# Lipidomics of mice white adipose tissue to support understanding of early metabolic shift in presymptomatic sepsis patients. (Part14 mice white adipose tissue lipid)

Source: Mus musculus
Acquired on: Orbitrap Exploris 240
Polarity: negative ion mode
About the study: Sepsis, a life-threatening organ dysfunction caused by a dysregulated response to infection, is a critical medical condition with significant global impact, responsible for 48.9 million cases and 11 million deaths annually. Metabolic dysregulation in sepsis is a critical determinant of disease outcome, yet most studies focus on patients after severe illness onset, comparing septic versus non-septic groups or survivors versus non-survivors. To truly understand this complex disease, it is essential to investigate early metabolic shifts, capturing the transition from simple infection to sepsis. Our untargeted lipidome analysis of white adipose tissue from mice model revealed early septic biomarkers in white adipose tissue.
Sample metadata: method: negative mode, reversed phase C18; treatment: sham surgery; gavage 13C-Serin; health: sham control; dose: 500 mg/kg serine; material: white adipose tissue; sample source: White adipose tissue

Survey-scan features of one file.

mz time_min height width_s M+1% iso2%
824.544 5.80 5.7e6 7 50 15
806.533 5.82 2.8e6 7 50 12
893.155 5.87 1.4e7 6 84 75
803.105 5.87 5.2e6 9 76 63
680.466 5.89 4.2e6 6 42 12
668.466 5.97 1.7e6 17 45 -
867.538 5.99 2.1e6 6 53 18
789.144 6.00 3.0e7 6 74 59
743.139 6.00 2.9e7 6 70 58
857.131 6.01 7.2e6 6 74 54
779.116 6.01 4.0e6 6 61 84
806.136 6.01 2.2e6 6 77 73
860.116 6.01 2.0e6 6 - -
878.032 6.02 3.7e6 6 77 92
800.544 6.03 4.3e6 7 47 14
888.061 6.03 3.1e6 6 64 55
797.165 6.12 3.9e6 5 59 47
824.544 6.13 5.3e6 7 49 27
850.560 6.13 3.7e6 8 59 -
729.178 6.14 5.8e7 6 68 52
521.083 6.14 8.6e6 6 43 34
611.133 6.14 5.7e6 6 57 40
958.072 6.14 3.2e6 12 69 48
593.122 6.14 2.3e6 6 51 37
956.073 6.14 2.3e6 13 86 -
966.103 6.15 5.9e6 13 85 103
947.177 6.16 9.5e6 10 86 -
732.518 6.17 1.8e6 7 41 13
877.215 6.20 1.3e8 6 79 69
239.060 6.20 8.0e7 6 - -
223.028 6.20 3.4e7 6 - -
774.529 6.20 8.2e6 7 54 14
241.056 6.20 8.1e6 6 - -
949.177 6.20 7.1e6 10 51 31
387.097 6.20 3.3e6 6 30 19
786.529 6.20 2.7e6 7 48 16
903.211 6.20 2.0e6 6 81 61
945.202 6.20 1.7e6 8 69 -
313.078 6.21 3.5e7 6 22 13
240.059 6.21 1.0e7 6 8 6
867.187 6.21 6.6e6 7 76 96
224.027 6.21 4.0e6 7 11 8
225.025 6.21 3.6e6 6 - -
297.047 6.21 3.4e6 6 18 16
894.205 6.21 2.2e6 8 88 83
763.562 6.24 3.7e6 6 44 15
782.534 6.25 4.1e6 8 52 14
976.132 6.26 5.8e6 12 83 74
762.529 6.29 2.5e6 8 32 -
718.481 6.30 2.0e7 7 45 12
729.178 6.34 1.8e8 6 68 53
593.122 6.34 8.0e7 6 57 40
683.172 6.34 3.5e7 6 66 50
521.082 6.34 6.5e6 6 42 30
202.079 6.34 5.2e6 7 16 -
611.132 6.34 4.2e6 6 56 41
203.087 6.34 1.6e6 8 - -
719.149 6.35 8.0e6 7 66 81
800.145 6.35 1.6e6 6 - -
797.165 6.36 8.5e6 6 72 41
800.544 6.36 7.2e6 8 53 16
746.167 6.36 3.6e6 8 65 51
818.066 6.37 3.7e6 6 69 76
828.094 6.37 3.2e6 8 74 56
801.139 6.37 1.7e6 6 48 14
727.108 6.40 2.9e6 7 60 62
817.157 6.41 4.6e6 6 74 63
871.533 6.41 3.3e6 6 61 24
893.155 6.41 3.0e6 6 78 69
826.560 6.41 2.7e6 7 46 14
812.544 6.41 2.1e6 7 59 16
570.474 6.44 7.3e6 7 36 8
524.468 6.44 2.3e6 6 36 9
638.461 6.46 5.2e6 7 37 9
560.445 6.46 3.7e6 7 36 33
587.464 6.46 2.3e6 6 37 10
206.973 6.49 3.7e6 16 6 -
618.450 6.50 4.0e6 8 42 11
744.497 6.55 2.8e6 17 55 14
746.168 6.56 5.3e6 8 63 49
818.066 6.57 9.6e6 6 68 81
810.035 6.57 2.9e6 5 51 47
808.037 6.57 2.4e6 6 74 -
799.140 6.59 8.9e6 6 67 57
719.149 6.60 9.2e6 8 69 78
755.174 6.60 2.4e6 8 65 53
828.094 6.61 1.7e7 6 68 49
203.087 6.61 1.9e6 8 - -
683.172 6.62 6.9e7 8 64 47
797.165 6.62 6.8e6 8 72 -
202.079 6.62 5.5e6 8 14 -
593.122 6.63 4.2e8 8 58 43
639.128 6.63 1.5e7 8 56 39
521.082 6.63 2.9e6 8 - -
522.083 6.63 1.7e6 6 - -
800.544 6.64 1.5e7 7 54 16
206.973 6.70 1.0e7 10 5 2
591.329 6.70 2.3e6 8 37 8
547.322 6.70 1.7e6 6 35 8
644.466 6.72 5.0e6 8 40 10
